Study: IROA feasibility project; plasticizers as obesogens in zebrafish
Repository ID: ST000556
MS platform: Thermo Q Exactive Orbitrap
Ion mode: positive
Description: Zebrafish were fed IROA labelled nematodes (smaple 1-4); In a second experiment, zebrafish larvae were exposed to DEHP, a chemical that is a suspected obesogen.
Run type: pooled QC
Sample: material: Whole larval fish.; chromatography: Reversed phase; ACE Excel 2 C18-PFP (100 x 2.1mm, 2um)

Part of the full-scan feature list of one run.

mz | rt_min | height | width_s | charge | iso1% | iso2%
148.977 | 0.09 | 7.0e5 | 18 | 1 | 2 | -
176.972 | 0.17 | 3.9e5 | 28 | - | - | -
139.982 | 0.55 | 6.6e5 | 28 | - | - | -
148.019 | 0.56 | 2.0e6 | 3 | 1 | 5 | -
176.013 | 0.56 | 6.7e5 | 2 | 1 | 4 | -
120.024 | 0.57 | 5.4e6 | 3 | 1 | 2 | -
158.002 | 0.57 | 5.4e6 | 3 | 1 | 4 | 1
143.040 | 0.57 | 1.8e6 | 3 | 1 | 5 | -
125.002 | 0.57 | 4.4e5 | 3 | - | - | -
130.008 | 0.57 | 4.7e6 | 3 | 1 | 3 | 1
102.013 | 0.57 | 1.2e6 | 3 | 1 | 3 | -
106.992 | 0.57 | 6.3e5 | 3 | - | - | -
90.526 | 0.59 | 3.3e7 | 3 | 1 | 0 | 3
125.986 | 0.59 | 1.4e7 | 2 | 1 | 12 | -
99.531 | 0.59 | 9.3e6 | 4 | - | - | -
79.018 | 0.59 | 8.1e6 | 3 | 1 | 1 | 3
141.959 | 0.59 | 5.1e6 | 4 | - | - | -
143.997 | 0.59 | 4.2e6 | 3 | 1 | 3 | 1
182.902 | 0.59 | 3.7e6 | 2 | 1 | 1 | -
130.492 | 0.59 | 3.1e6 | 2 | - | - | -
70.013 | 0.59 | 3.0e6 | 2 | - | - | -
128.019 | 0.59 | 3.0e6 | 2 | - | - | -
84.960 | 0.59 | 2.4e6 | 3 | 1 | 1 | 3
110.009 | 0.59 | 2.2e6 | 2 | 1 | 2 | 14
91.027 | 0.59 | 2.2e6 | 3 | - | - | -
82.537 | 0.59 | 2.2e6 | 3 | - | - | -
117.984 | 0.59 | 2.0e6 | 2 | - | - | -
102.034 | 0.59 | 1.8e6 | 3 | - | - | -
151.035 | 0.59 | 1.8e6 | 2 | 1 | 11 | 13
127.489 | 0.59 | 1.8e6 | 3 | - | - | -
149.953 | 0.59 | 1.8e6 | 2 | 1 | 4 | 57
167.012 | 0.59 | 1.6e6 | 3 | - | - | -
159.969 | 0.59 | 1.6e6 | 28 | - | - | -
108.978 | 0.59 | 1.1e6 | 2 | - | - | -
145.035 | 0.59 | 1.1e6 | 3 | 1 | 5 | 4
116.481 | 0.59 | 9.4e5 | 3 | - | - | -
132.004 | 0.59 | 8.1e5 | 3 | - | - | -
102.970 | 0.59 | 7.6e5 | 3 | - | - | -
153.948 | 0.59 | 7.3e5 | 2 | - | - | -
150.014 | 0.59 | 7.1e5 | 3 | 1 | 5 | -
102.989 | 0.59 | 4.2e5 | 3 | - | - | -
79.520 | 0.59 | 4.2e5 | 2 | - | - | -
114.497 | 0.59 | 4.0e5 | 2 | - | - | -
138.497 | 0.59 | 3.9e5 | 3 | - | - | -
96.971 | 0.59 | 3.7e5 | 2 | - | - | -
194.975 | 0.59 | 3.7e5 | 2 | 1 | 6 | -
83.536 | 0.59 | 3.7e5 | 2 | - | - | -
118.984 | 0.59 | 1.9e7 | 2 | 1 | 0 | 1
127.989 | 0.59 | 1.2e7 | 3 | 1 | 3 | 4
109.979 | 0.59 | 1.0e7 | 2 | - | - | -
88.023 | 0.59 | 3.9e6 | 4 | 1 | 1 | 3
98.470 | 0.59 | 3.8e6 | 2 | - | - | -
81.521 | 0.59 | 3.0e6 | 3 | - | - | -
107.476 | 0.59 | 3.0e6 | 3 | - | - | -
118.484 | 0.59 | 2.9e6 | 2 | - | - | -
89.465 | 0.59 | 2.1e6 | 2 | - | - | -
122.019 | 0.59 | 1.9e6 | 3 | 1 | 2 | -
117.484 | 0.59 | 1.7e6 | 2 | - | - | -
109.479 | 0.59 | 1.5e6 | 2 | - | - | -
223.928 | 0.59 | 1.4e6 | 2 | 1 | 3 | -
154.907 | 0.59 | 1.2e6 | 3 | - | - | -
190.979 | 0.59 | 8.7e5 | 2 | 1 | 5 | 60
108.479 | 0.59 | 8.6e5 | 2 | - | - | -
119.485 | 0.59 | 8.2e5 | 2 | - | - | -
100.033 | 0.59 | 6.9e5 | 3 | - | - | -
97.971 | 0.59 | 6.1e5 | 2 | - | - | -
181.902 | 0.59 | 5.7e5 | 2 | - | - | -
106.976 | 0.59 | 4.5e5 | 3 | - | - | -
167.963 | 0.59 | 4.5e5 | 3 | - | - | -
97.470 | 0.59 | 4.3e5 | 2 | - | - | -
110.480 | 0.59 | 4.2e5 | 2 | - | - | -
180.901 | 0.59 | 4.2e5 | 2 | - | - | -
107.978 | 0.59 | 3.6e5 | 2 | - | - | -
116.984 | 0.60 | 5.9e5 | 2 | - | - | -
139.497 | 0.60 | 3.6e6 | 3 | - | - | -
126.490 | 0.60 | 9.9e5 | 3 | - | - | -
138.997 | 0.60 | 5.4e5 | 3 | - | - | -
128.491 | 0.60 | 5.2e5 | 3 | - | - | -
136.994 | 0.60 | 8.7e5 | 3 | - | - | -
140.068 | 0.62 | 9.8e5 | 28 | - | - | -
145.097 | 0.62 | 8.3e5 | 2 | 1 | 7 | 4
128.070 | 0.62 | 4.3e5 | 2 | 1 | 7 | -
163.107 | 0.63 | 8.1e6 | 2 | 1 | 6 | 1
133.097 | 0.63 | 5.5e6 | 2 | 1 | 5 | -
116.070 | 0.63 | 1.8e6 | 2 | 1 | 5 | -
115.087 | 0.63 | 5.9e5 | 2 | 1 | 5 | -
147.112 | 0.63 | 5.5e6 | 2 | 1 | 7 | -
130.086 | 0.63 | 8.3e5 | 2 | 1 | 6 | -
169.116 | 0.63 | 6.2e5 | 2 | 1 | 6 | -
136.973 | 0.63 | 6.2e5 | 3 | 1 | 3 | -
139.105 | 0.64 | 5.9e5 | 2 | 1 | 5 | -
153.121 | 0.64 | 5.2e5 | 2 | 1 | 6 | -
188.987 | 0.64 | 4.7e5 | 3 | 1 | 3 | -
90.977 | 0.65 | 8.9e5 | 2 | - | - | -
142.990 | 0.65 | 6.8e5 | 2 | - | - | -
163.056 | 0.65 | 1.4e7 | 2 | 1 | 4 | 1
179.030 | 0.65 | 7.2e6 | 2 | 1 | 3 | 1
89.069 | 0.65 | 6.8e6 | 2 | 1 | 5 | -
162.055 | 0.65 | 4.7e6 | 2 | - | - | -
111.043 | 0.65 | 4.3e6 | 2 | 1 | 2 | 1
178.029 | 0.65 | 1.8e6 | 2 | - | - | -
195.004 | 0.65 | 1.6e6 | 2 | 1 | 4 | 1
215.070 | 0.65 | 1.2e6 | 2 | 1 | 5 | 2
231.043 | 0.65 | 1.2e6 | 2 | 1 | 5 | -
100.056 | 0.65 | 1.1e6 | 2 | - | - | -
110.042 | 0.65 | 1.1e6 | 2 | - | - | -
267.083 | 0.65 | 1.1e6 | 2 | 1 | 6 | 3
319.096 | 0.65 | 8.9e5 | 1 | 1 | 9 | -
283.057 | 0.65 | 8.4e5 | 2 | 1 | 8 | 3
127.016 | 0.65 | 8.2e5 | 2 | - | - | -
75.003 | 0.65 | 7.8e5 | 2 | - | - | -
335.070 | 0.65 | 7.4e5 | 1 | 1 | 7 | -
161.054 | 0.65 | 5.5e5 | 2 | - | - | -
371.111 | 0.65 | 5.2e5 | 2 | 1 | 10 | -
214.069 | 0.65 | 5.2e5 | 2 | - | - | -
266.082 | 0.65 | 5.0e5 | 2 | - | - | -
88.068 | 0.65 | 4.8e5 | 2 | - | - | -
318.095 | 0.65 | 4.8e5 | 2 | - | - | -
387.083 | 0.65 | 4.4e5 | 1 | 1 | 10 | -
247.017 | 0.65 | 4.2e5 | 2 | 1 | 5 | -
82.026 | 0.65 | 3.9e5 | 4 | - | - | -
210.977 | 0.65 | 3.9e5 | 2 | - | - | -
299.031 | 0.65 | 3.9e5 | 2 | 1 | 6 | -
334.070 | 0.65 | 3.7e5 | 1 | - | - | -
230.042 | 0.65 | 3.7e5 | 2 | - | - | -
168.093 | 0.66 | 4.2e5 | 2 | - | - | -
162.085 | 0.67 | 8.2e5 | 2 | - | - | -
176.101 | 0.67 | 5.3e5 | 2 | 1 | 7 | -
199.125 | 0.67 | 6.9e5 | 1 | 1 | 7 | -
229.082 | 0.67 | 4.7e5 | 2 | 1 | 7 | -
247.040 | 0.67 | 4.3e5 | 2 | 1 | 6 | 13
193.116 | 0.67 | 8.4e6 | 2 | 1 | 7 | 1
156.077 | 0.67 | 8.2e6 | 2 | 1 | 6 | 1
209.090 | 0.67 | 2.7e6 | 2 | 1 | 7 | 1
124.095 | 0.67 | 5.4e5 | 4 | - | - | -
192.109 | 0.67 | 4.7e5 | 2 | - | - | -
187.135 | 0.67 | 3.7e5 | 1 | - | - | -
223.074 | 0.68 | 6.1e6 | 1 | 1 | 7 | 3
241.030 | 0.68 | 4.8e6 | 1 | 1 | 6 | 8
151.555 | 0.68 | 8.2e5 | 1 | 2 | 11 | -
142.550 | 0.68 | 6.8e5 | 1 | - | - | -
379.216 | 0.68 | 6.3e5 | 2 | 1 | 14 | -
76.039 | 0.68 | 5.9e5 | 1 | - | - | -
181.127 | 0.68 | 5.6e5 | 2 | 1 | 8 | -
154.058 | 0.68 | 4.7e5 | 1 | 2 | 12 | -
122.027 | 0.68 | 4.2e5 | 2 | - | - | -
192.116 | 0.68 | 4.1e5 | 2 | - | - | -
175.119 | 0.68 | 1.2e7 | 2 | 1 | 6 | -
106.050 | 0.68 | 3.8e6 | 1 | 1 | 3 | 1
127.080 | 0.68 | 7.7e5 | 1 | - | - | -
112.058 | 0.68 | 4.7e5 | 2 | - | - | -
125.090 | 0.68 | 4.7e5 | 2 | - | - | -
126.085 | 0.68 | 3.7e5 | 1 | - | - | -
204.135 | 0.69 | 1.4e6 | 2 | 1 | 6 | 1
83.060 | 0.69 | 1.3e6 | 8 | 1 | 5 | 8
187.108 | 0.69 | 1.0e6 | 2 | 1 | 7 | 1
132.071 | 0.69 | 5.9e5 | 2 | - | - | -
132.030 | 0.69 | 4.8e5 | 2 | - | - | -
169.098 | 0.69 | 3.9e5 | 2 | - | - | -
140.053 | 0.69 | 4.1e5 | 1 | - | - | -
126.022 | 0.70 | 2.8e6 | 2 | 1 | 2 | -
134.045 | 0.70 | 4.4e6 | 3 | 1 | 4 | 1
170.092 | 0.71 | 2.5e7 | 3 | 1 | 7 | -
227.113 | 0.71 | 3.5e6 | 2 | 1 | 10 | 1
124.087 | 0.71 | 5.6e5 | 3 | - | - | -
90.055 | 0.72 | 3.9e6 | 3 | 1 | 3 | -
281.008 | 0.72 | 5.1e5 | 2 | 1 | 8 | -
120.065 | 0.73 | 5.0e6 | 2 | - | - | -
114.060 | 0.73 | 4.4e6 | 4 | - | - | -
262.996 | 0.73 | 2.7e6 | 3 | 1 | 8 | 2
235.002 | 0.73 | 9.2e5 | 3 | 1 | 7 | 2
172.956 | 0.73 | 4.8e5 | 4 | - | - | -
114.562 | 0.73 | 4.1e5 | 3 | - | - | -
132.066 | 0.73 | 1.0e7 | 2 | 1 | 5 | 1
198.086 | 0.73 | 4.5e5 | 5 | 1 | 8 | -
102.055 | 0.74 | 5.2e5 | 3 | 1 | 5 | 2
148.060 | 0.75 | 1.0e7 | 2 | 1 | 6 | 1
241.128 | 0.75 | 2.9e6 | 2 | 1 | 11 | 1
121.570 | 0.75 | 2.5e6 | 2 | - | - | -
130.050 | 0.75 | 1.1e6 | 2 | 1 | 5 | -
121.069 | 0.75 | 2.4e7 | 2 | 1 | 1 | -
212.102 | 0.75 | 3.4e6 | 2 | 1 | 9 | 1
158.961 | 0.75 | 7.6e5 | 64 | - | - | -
176.103 | 0.76 | 9.7e6 | 2 | 1 | 6 | 1
159.076 | 0.76 | 2.3e6 | 2 | 1 | 7 | 1
120.102 | 0.77 | 8.7e5 | 2 | - | - | -
182.985 | 0.78 | 1.4e6 | 64 | - | - | -
87.044 | 0.79 | 7.6e5 | 2 | 1 | 4 | -
86.060 | 0.79 | 4.5e5 | 2 | 1 | 5 | -
104.070 | 0.80 | 1.4e7 | 2 | 1 | 5 | -
140.068 | 0.80 | 8.7e5 | 7 | 1 | 5 | -
90.526 | 0.82 | 7.7e6 | 64 | - | - | -
70.013 | 0.82 | 6.4e5 | 64 | - | - | -
81.521 | 0.82 | 5.8e5 | 64 | - | - | -
91.027 | 0.83 | 5.3e5 | 64 | - | - | -
116.070 | 0.84 | 2.4e7 | 2 | 1 | 6 | -
99.531 | 0.85 | 5.0e6 | 65 | - | - | -
88.023 | 0.89 | 2.1e6 | 65 | - | - | -
135.096 | 0.89 | 2.4e7 | 2 | 1 | 4 | -
162.076 | 0.89 | 7.5e6 | 2 | 1 | 6 | 1
